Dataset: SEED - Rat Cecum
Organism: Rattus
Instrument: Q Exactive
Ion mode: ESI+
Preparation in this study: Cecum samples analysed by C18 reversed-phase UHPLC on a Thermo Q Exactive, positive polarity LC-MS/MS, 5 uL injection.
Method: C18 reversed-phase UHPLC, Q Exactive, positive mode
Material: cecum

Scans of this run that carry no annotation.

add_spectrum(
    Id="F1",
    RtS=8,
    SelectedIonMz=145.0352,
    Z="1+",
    peaks=[(84.9598, 258), (97.0075, 75), (121.9659, 160), (122.0191, 999)]
)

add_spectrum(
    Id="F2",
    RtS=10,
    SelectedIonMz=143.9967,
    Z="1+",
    peaks=[(84.9597, 999), (97.0076, 85), (102.9703, 196), (120.0235, 336), (120.9812, 63), (121.9661, 87), (122.0191, 362)]
)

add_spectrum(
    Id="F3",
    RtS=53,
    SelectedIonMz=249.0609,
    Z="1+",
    peaks=[(84.9600, 101), (98.8625, 61), (150.9516, 63), (192.9121, 77), (249.0608, 999)]
)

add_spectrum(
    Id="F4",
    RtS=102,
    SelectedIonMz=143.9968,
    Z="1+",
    peaks=[(84.9597, 999), (97.0074, 123), (102.9704, 159), (120.0235, 430), (120.9805, 68), (122.0191, 405)]
)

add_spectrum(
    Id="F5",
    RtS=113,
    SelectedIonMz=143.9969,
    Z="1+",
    peaks=[(84.9598, 999), (97.0077, 165), (102.9702, 154), (120.0236, 435), (121.9665, 114), (122.0191, 518)]
)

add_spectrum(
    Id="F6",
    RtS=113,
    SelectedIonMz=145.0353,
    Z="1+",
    peaks=[(84.9598, 201), (97.0077, 78), (121.9663, 135), (122.0192, 999)]
)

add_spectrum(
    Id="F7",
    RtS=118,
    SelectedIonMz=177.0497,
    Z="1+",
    peaks=[(91.0541, 116), (119.0489, 204), (134.0965, 999), (177.0500, 222)]
)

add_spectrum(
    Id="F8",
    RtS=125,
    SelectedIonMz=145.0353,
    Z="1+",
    peaks=[(84.9597, 156), (97.0078, 69), (121.9662, 192), (122.0192, 999)]
)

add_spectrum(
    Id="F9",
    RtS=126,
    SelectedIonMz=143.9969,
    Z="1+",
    peaks=[(84.9597, 999), (97.0077, 153), (102.9703, 156), (120.0236, 438), (121.9663, 114), (122.0191, 592)]
)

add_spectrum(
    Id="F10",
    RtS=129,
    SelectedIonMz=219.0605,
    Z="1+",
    peaks=[(52.0022, 41), (62.9821, 47), (85.0370, 55), (133.0238, 129), (148.1116, 73), (149.0188, 70), (197.8734, 58), (219.0601, 999)]
)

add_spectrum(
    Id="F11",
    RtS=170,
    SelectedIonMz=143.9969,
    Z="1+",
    peaks=[(78.9971, 82), (84.9598, 999), (97.0075, 253), (102.0129, 84), (102.9703, 159), (120.0235, 733), (120.9807, 42), (121.9660, 287), (122.0191, 830)]
)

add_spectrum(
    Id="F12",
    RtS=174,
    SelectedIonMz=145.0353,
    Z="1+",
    peaks=[(62.9296, 55), (84.9597, 129), (97.0078, 89), (103.9562, 50), (121.9661, 290), (122.0192, 999)]
)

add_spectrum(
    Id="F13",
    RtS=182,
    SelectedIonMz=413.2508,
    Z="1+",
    peaks=[(70.0653, 143), (72.0812, 85), (86.0965, 121), (224.8827, 66), (413.2501, 999)]
)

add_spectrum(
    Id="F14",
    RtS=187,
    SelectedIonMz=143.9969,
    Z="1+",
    peaks=[(78.9972, 85), (84.9598, 993), (97.0077, 257), (102.0131, 83), (102.9704, 172), (120.0235, 746), (121.9661, 359), (122.0191, 999)]
)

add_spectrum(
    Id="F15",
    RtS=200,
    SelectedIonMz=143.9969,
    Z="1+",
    peaks=[(78.9971, 66), (84.9597, 999), (97.0074, 205), (102.9699, 139), (120.0235, 562), (121.9661, 354), (122.0191, 759)]
)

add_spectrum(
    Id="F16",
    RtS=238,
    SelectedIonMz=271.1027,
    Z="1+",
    peaks=[(84.9599, 144), (87.9773, 318), (147.1176, 74), (157.0613, 136), (158.0649, 360), (159.0647, 511), (192.9104, 106), (229.1445, 297), (253.1947, 123), (271.1044, 999)]
)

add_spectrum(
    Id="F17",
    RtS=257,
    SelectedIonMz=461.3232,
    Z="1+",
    peaks=[(63.9667, 59), (130.9997, 58), (202.2403, 65), (314.3568, 60), (389.2498, 250), (461.3237, 999)]
)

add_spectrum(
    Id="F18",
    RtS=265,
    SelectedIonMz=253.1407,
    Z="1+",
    peaks=[(109.1176, 43), (138.0750, 49), (162.8867, 53), (253.1406, 999)]
)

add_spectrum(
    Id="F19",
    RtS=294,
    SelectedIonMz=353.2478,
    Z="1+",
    peaks=[(81.0700, 118), (95.0855, 53), (107.0854, 97), (145.1015, 102), (157.1013, 186), (159.1171, 163), (173.1321, 105), (211.1483, 60), (335.2379, 245), (353.2496, 999)]
)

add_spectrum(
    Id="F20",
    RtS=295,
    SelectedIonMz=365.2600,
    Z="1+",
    peaks=[(104.9500, 110), (126.0525, 999), (240.2322, 312), (262.2153, 615), (307.2709, 776)]
)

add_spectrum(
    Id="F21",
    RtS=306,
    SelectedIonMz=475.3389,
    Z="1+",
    peaks=[(53.9994, 8), (80.9479, 21), (82.9450, 150), (175.8322, 8), (219.0958, 11), (386.9794, 9), (425.8662, 10), (475.3393, 999)]
)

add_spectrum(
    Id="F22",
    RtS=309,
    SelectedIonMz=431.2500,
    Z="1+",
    peaks=[(51.9869, 161), (84.8715, 209), (177.8843, 181), (343.6783, 231), (411.6755, 223), (413.2359, 999)]
)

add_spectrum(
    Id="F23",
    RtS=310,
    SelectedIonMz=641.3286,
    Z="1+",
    peaks=[(212.0654, 437), (224.0659, 999), (315.1682, 151), (337.1495, 650), (349.1505, 143)]
)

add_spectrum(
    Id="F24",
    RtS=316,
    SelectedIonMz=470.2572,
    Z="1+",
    peaks=[(80.9479, 113), (114.9433, 53), (143.8190, 48), (185.7876, 51), (429.2310, 349), (447.2418, 999), (448.2447, 123)]
)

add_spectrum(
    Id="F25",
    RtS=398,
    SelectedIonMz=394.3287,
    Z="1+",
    peaks=[(63.0757, 20), (221.2564, 30), (335.1670, 150), (338.7295, 28), (353.1782, 61), (392.3754, 27), (394.3290, 999)]
)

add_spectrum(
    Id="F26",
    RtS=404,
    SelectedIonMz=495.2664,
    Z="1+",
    peaks=[(68.0687, 55), (134.0027, 59), (246.2830, 66), (411.2024, 86), (413.2147, 259), (431.2250, 999), (449.2347, 678), (450.2366, 129), (456.0594, 81), (467.2442, 86)]
)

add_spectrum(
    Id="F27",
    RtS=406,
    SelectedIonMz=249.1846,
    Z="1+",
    peaks=[(81.0702, 313), (93.0697, 365), (95.0857, 314), (107.0856, 331), (121.1008, 670), (133.1005, 287), (135.1167, 999), (147.1166, 191), (153.0906, 185), (189.1636, 290)]
)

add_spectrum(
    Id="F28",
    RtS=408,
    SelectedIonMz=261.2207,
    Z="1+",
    peaks=[(81.0698, 175), (93.0694, 114), (99.0803, 184), (107.0854, 143), (121.1012, 114), (135.1172, 133), (147.1165, 235), (163.1477, 139), (243.2096, 183), (261.2229, 999)]
)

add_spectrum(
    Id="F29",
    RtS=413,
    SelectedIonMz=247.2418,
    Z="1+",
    peaks=[(81.0698, 212), (93.0701, 246), (95.0854, 212), (107.0856, 168), (121.1010, 632), (135.1166, 480), (149.1324, 238), (163.1483, 210), (177.1641, 195), (247.2396, 999)]
)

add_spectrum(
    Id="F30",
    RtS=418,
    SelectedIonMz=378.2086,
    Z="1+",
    peaks=[(333.1516, 46), (335.1666, 401), (337.1819, 999), (338.1853, 112), (355.1930, 445)]
)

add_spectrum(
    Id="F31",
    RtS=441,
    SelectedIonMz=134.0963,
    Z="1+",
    peaks=[(92.8999, 53), (134.0962, 999)]
)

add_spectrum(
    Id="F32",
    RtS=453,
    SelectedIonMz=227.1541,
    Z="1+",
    peaks=[(56.0115, 42), (57.0380, 46), (90.9767, 345), (157.0612, 110), (182.8066, 54), (190.8282, 53), (227.1538, 999)]
)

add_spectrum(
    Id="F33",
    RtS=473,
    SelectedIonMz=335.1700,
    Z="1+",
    peaks=[(70.9583, 30), (72.9375, 99), (90.9476, 37), (237.0576, 32), (281.1004, 34), (283.1144, 36), (329.1195, 33), (331.1367, 132), (333.1505, 389), (335.1667, 999)]
)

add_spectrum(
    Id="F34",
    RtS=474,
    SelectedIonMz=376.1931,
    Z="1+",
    peaks=[(331.1339, 49), (333.1506, 202), (334.1707, 48), (335.1663, 999), (336.1691, 106)]
)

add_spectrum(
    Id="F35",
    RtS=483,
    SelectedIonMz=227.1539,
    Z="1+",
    peaks=[(80.9486, 60), (90.9766, 770), (157.0615, 76), (162.1124, 65), (167.9754, 60), (227.1551, 999)]
)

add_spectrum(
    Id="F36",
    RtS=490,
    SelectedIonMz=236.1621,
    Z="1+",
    peaks=[(87.9774, 82), (90.9769, 119), (176.1429, 154), (236.1624, 999)]
)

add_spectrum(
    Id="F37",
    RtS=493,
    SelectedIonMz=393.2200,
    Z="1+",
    peaks=[(245.0269, 41), (306.9003, 46), (307.1360, 191), (309.1511, 273), (311.1654, 312), (327.1617, 162), (329.1773, 999), (330.1804, 65), (347.1886, 318)]
)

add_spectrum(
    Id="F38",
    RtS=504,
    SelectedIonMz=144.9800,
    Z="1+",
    peaks=[(62.9294, 205), (103.9555, 129), (121.9661, 999)]
)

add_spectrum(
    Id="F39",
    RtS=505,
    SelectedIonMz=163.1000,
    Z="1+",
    peaks=[(71.9295, 54), (71.9404, 48), (72.9373, 332), (90.9478, 110), (112.9667, 94), (113.9636, 999), (131.9741, 323), (163.0976, 585)]
)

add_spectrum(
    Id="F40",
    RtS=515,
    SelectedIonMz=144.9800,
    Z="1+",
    peaks=[(62.9294, 195), (103.9554, 131), (121.9661, 999)]
)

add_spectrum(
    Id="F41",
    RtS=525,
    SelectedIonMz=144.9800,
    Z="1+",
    peaks=[(62.9294, 208), (103.9555, 134), (121.9661, 999), (144.9822, 45)]
)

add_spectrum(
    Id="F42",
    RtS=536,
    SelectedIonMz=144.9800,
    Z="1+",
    peaks=[(62.9294, 202), (103.9555, 149), (121.9660, 999), (144.9819, 41)]
)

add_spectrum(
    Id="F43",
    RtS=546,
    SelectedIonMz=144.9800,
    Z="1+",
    peaks=[(62.9294, 205), (103.9555, 120), (121.9660, 999), (144.9819, 52)]
)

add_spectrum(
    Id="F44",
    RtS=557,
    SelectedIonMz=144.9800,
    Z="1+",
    peaks=[(62.9294, 177), (103.9554, 136), (121.9660, 999)]
)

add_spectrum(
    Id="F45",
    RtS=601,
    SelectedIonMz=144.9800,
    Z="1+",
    peaks=[(62.9294, 192), (103.9555, 107), (121.9660, 999)]
)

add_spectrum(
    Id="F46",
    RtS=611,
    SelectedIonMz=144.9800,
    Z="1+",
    peaks=[(62.9294, 186), (103.9555, 136), (121.9661, 999)]
)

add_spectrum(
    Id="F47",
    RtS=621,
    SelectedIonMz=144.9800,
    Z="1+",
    peaks=[(62.9294, 177), (103.9555, 182), (121.9660, 999)]
)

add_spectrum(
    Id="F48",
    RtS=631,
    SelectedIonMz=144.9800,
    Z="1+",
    peaks=[(62.9294, 199), (103.9555, 130), (121.9660, 999), (144.9816, 44)]
)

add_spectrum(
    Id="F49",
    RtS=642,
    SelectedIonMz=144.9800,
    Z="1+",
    peaks=[(62.9294, 178), (103.9557, 104), (121.9661, 999), (144.9828, 40)]
)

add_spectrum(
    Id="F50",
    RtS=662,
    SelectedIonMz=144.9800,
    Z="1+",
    peaks=[(62.9294, 180), (103.9555, 130), (121.9661, 999)]
)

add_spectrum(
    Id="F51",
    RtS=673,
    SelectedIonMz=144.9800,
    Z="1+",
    peaks=[(62.9294, 194), (103.9557, 123), (121.9661, 999)]
)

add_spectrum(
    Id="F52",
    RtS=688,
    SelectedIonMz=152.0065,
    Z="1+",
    peaks=[(72.9422, 127), (88.0041, 999), (97.0097, 265), (98.0312, 116), (115.9636, 170)]
)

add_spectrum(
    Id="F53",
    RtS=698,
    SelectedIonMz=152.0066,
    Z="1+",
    peaks=[(83.8647, 92), (88.0043, 999), (89.0022, 102), (97.0095, 546), (100.0142, 105), (111.0199, 88), (115.9639, 124)]
)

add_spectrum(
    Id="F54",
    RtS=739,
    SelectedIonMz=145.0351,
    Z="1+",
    peaks=[(62.9295, 55), (84.9598, 118), (97.0076, 78), (103.9554, 41), (121.9660, 289), (122.0191, 999)]
)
